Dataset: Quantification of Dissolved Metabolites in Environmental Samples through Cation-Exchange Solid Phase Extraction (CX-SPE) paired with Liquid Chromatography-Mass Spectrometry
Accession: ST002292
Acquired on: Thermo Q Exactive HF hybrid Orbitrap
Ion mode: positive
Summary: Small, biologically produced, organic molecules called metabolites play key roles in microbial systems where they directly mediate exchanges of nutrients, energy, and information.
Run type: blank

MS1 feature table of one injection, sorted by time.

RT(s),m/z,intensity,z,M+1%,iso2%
524,193.002,2.5e4,-,-,-
524,174.039,2.0e4,-,-,-
524,85.051,1.7e4,-,-,-
525,551.211,2.3e4,-,-,-
525,244.134,1.7e4,-,-,-
525,427.155,1.6e4,-,-,-
526,152.057,4.0e4,-,-,-
526,140.057,2.6e4,-,-,-
526,104.107,1.8e4,-,-,-
527,163.075,3.2e4,-,-,-
527,138.969,2.8e4,-,-,-
527,397.974,2.5e4,-,-,-
527,167.154,1.9e4,-,-,-
527,536.165,1.5e4,-,-,-
528,525.653,6.3e4,2,39,-
528,136.022,6.2e4,-,-,-
528,382.201,3.3e4,-,-,-
528,411.027,2.8e4,-,-,-
528,616.265,2.2e4,-,-,-
528,108.056,1.8e4,-,-,-
528,492.238,1.8e4,-,-,-
528,262.144,1.7e4,-,-,-
528,164.107,1.5e4,-,-,-
529,475.541,4.9e4,-,-,-
529,439.211,3.9e4,-,-,-
529,608.138,2.7e4,-,-,-
529,768.117,2.7e4,-,-,-
529,394.234,2.4e4,-,-,-
529,209.154,2.2e4,-,-,-
529,135.044,2.2e4,-,-,-
529,198.186,1.8e4,-,-,-
529,222.113,1.6e4,-,-,-
530,121.029,2.5e4,-,-,-
530,243.150,2.1e4,-,-,-
531,273.148,5.0e4,-,-,-
531,211.294,4.9e4,-,-,-
531,212.900,4.7e4,-,-,-
531,180.102,3.7e4,-,-,-
531,91.095,3.1e4,-,-,-
531,269.035,2.5e4,-,-,-
531,229.199,2.2e4,-,-,-
531,226.211,1.9e4,-,-,-
531,352.260,1.9e4,-,-,-
531,67.030,1.7e4,-,-,-
532,373.071,8.5e4,-,-,-
532,290.072,6.5e4,-,-,-
532,199.939,5.1e4,-,-,-
532,666.892,3.1e4,-,-,-
532,84.081,2.9e4,-,-,-
532,636.516,2.6e4,-,-,-
532,399.347,2.4e4,-,-,-
532,227.261,2.4e4,-,-,-
532,196.080,2.4e4,-,-,-
532,318.004,2.3e4,-,-,-
532,212.322,1.7e4,-,-,-
532,215.088,1.6e4,-,-,-
533,161.983,1.1e5,-,-,-
533,344.941,1.0e5,-,-,-
533,105.045,9.5e4,-,-,-
533,157.028,6.4e4,-,-,-
533,105.074,6.2e4,-,-,-
533,505.917,5.2e4,-,-,-
533,252.138,3.8e4,-,-,-
533,322.959,3.3e4,-,-,-
533,712.049,2.5e4,-,-,-
533,285.181,2.1e4,-,-,-
533,211.867,1.6e4,-,-,-
534,534.047,8.4e4,-,-,-
534,717.005,6.9e4,1,31,-
534,185.961,3.0e4,-,-,-
534,334.172,2.6e4,-,-,-
534,174.055,2.6e4,-,-,-
534,707.093,2.5e4,-,-,-
534,150.112,2.3e4,-,-,-
534,98.985,2.2e4,-,-,-
534,173.071,2.1e4,-,-,-
534,170.118,1.9e4,-,-,-
534,556.530,1.8e4,-,-,-
534,220.133,1.6e4,-,-,-
535,315.158,7.5e4,-,-,-
535,224.992,4.5e4,-,-,-
535,661.573,2.8e4,-,-,-
535,483.934,2.7e4,-,-,-
535,136.076,2.5e4,-,-,-
535,170.097,2.5e4,-,-,-
535,505.221,2.4e4,-,-,-
535,336.147,2.2e4,-,-,-
535,184.170,2.2e4,-,-,-
535,877.980,2.1e4,-,-,-
535,360.915,2.0e4,-,-,-
535,185.165,2.0e4,-,-,-
535,85.040,1.8e4,-,-,-
535,396.169,1.7e4,-,-,-
536,584.159,5.8e4,-,-,-
536,205.947,4.6e4,-,-,-
536,181.033,4.6e4,-,-,-
536,379.172,3.4e4,-,-,-
536,317.171,3.1e4,-,-,-
536,606.642,2.8e4,-,-,-
536,401.248,2.4e4,-,-,-
536,245.095,2.3e4,-,-,-
536,275.277,2.2e4,-,-,-
536,232.137,2.1e4,-,-,-
536,217.089,1.8e4,-,-,-
537,140.034,1.4e5,-,-,-
537,578.274,1.1e5,1,29,-
537,130.086,8.2e4,-,-,-
537,767.117,7.6e4,-,-,-
537,120.066,6.5e4,-,-,-
537,581.085,6.2e4,2,41,-
537,500.597,6.1e4,-,-,-
537,302.305,2.2e4,-,-,-
537,98.060,2.1e4,-,-,-
537,411.261,2.0e4,-,-,-
537,244.133,2.0e4,-,-,-
537,312.041,2.0e4,-,-,-
537,227.175,1.9e4,-,-,-
537,161.096,1.6e4,-,-,-
538,607.142,5.1e4,-,-,-
538,146.081,2.4e4,-,-,-
538,582.084,2.4e4,-,-,-
538,469.704,2.2e4,-,-,-
538,93.034,2.1e4,-,-,-
538,512.504,1.9e4,-,-,-
538,202.180,1.5e4,-,-,-
538,113.084,1.5e4,-,-,-
538,420.107,8.0e4,1,24,-
538,299.160,4.2e4,-,-,-
538,526.154,1.9e4,-,-,-
538,180.113,1.5e4,-,-,-
538,68.462,1.5e4,-,-,-
539,525.653,6.5e4,-,-,-
539,182.081,4.3e4,-,-,-
539,453.011,2.8e4,-,-,-
539,554.632,2.6e4,-,-,-
539,97.065,2.5e4,-,-,-
539,193.002,1.9e4,-,-,-
539,227.086,1.7e4,-,-,-
540,106.053,5.5e4,-,-,-
540,216.067,2.6e4,-,-,-
540,449.088,2.6e4,-,-,-
540,91.042,1.9e4,-,-,-
540,371.229,1.7e4,-,-,-
540,100.040,1.6e4,-,-,-
540,139.098,1.5e4,-,-,-
541,179.035,8.0e4,-,-,-
541,656.253,6.9e4,-,-,-
541,232.061,4.5e4,-,-,-
541,164.071,3.0e4,-,-,-
541,313.996,2.2e4,-,-,-
541,245.113,1.9e4,-,-,-
541,179.064,1.8e4,-,-,-
542,275.104,2.4e4,-,-,-
542,68.050,2.2e4,-,-,-
542,220.133,2.0e4,-,-,-
542,179.012,1.9e4,-,-,-
542,379.591,1.8e4,-,-,-
542,114.055,1.6e4,-,-,-
543,166.975,7.3e4,-,-,-
543,256.059,6.3e4,-,-,-
543,445.667,5.4e4,-,-,-
543,136.021,5.3e4,-,-,-
543,278.903,2.7e4,-,-,-
543,109.102,1.9e4,-,-,-
543,170.027,1.8e4,-,-,-
543,180.109,1.6e4,-,-,-
543,130.061,1.5e4,-,-,-
544,461.139,1.0e5,1,19,23
544,467.147,5.3e4,-,-,-
544,144.927,3.4e4,-,-,-
544,237.936,3.3e4,-,-,-
544,657.255,2.6e4,-,-,-
544,237.076,2.3e4,-,-,-
544,168.065,2.2e4,-,-,-
544,427.155,1.9e4,-,-,-
544,316.188,1.7e4,-,-,-
544,158.096,1.6e4,-,-,-
544,122.060,1.5e4,-,-,-
545,124.039,7.4e4,-,-,-
545,340.619,2.9e4,-,-,-
545,200.071,2.8e4,-,-,-
545,430.022,2.1e4,-,-,-
545,108.056,2.0e4,-,-,-
545,350.612,2.0e4,-,-,-
545,142.050,1.9e4,-,-,-
545,372.961,1.5e4,-,-,-
546,218.936,2.1e4,-,-,-
547,189.020,2.1e4,-,-,-
547,131.126,2.1e4,-,-,-
547,96.058,1.6e4,-,-,-
548,136.022,5.6e4,-,-,-
548,580.687,2.8e4,-,-,-
549,148.097,4.3e4,-,-,-
549,714.211,2.4e4,-,-,-
550,579.688,2.6e4,-,-,-
550,181.170,1.6e4,-,-,-
551,474.144,8.4e4,-,-,-
551,464.993,3.8e4,-,-,-
551,400.888,1.6e4,-,-,-
552,105.045,9.2e4,-,-,-
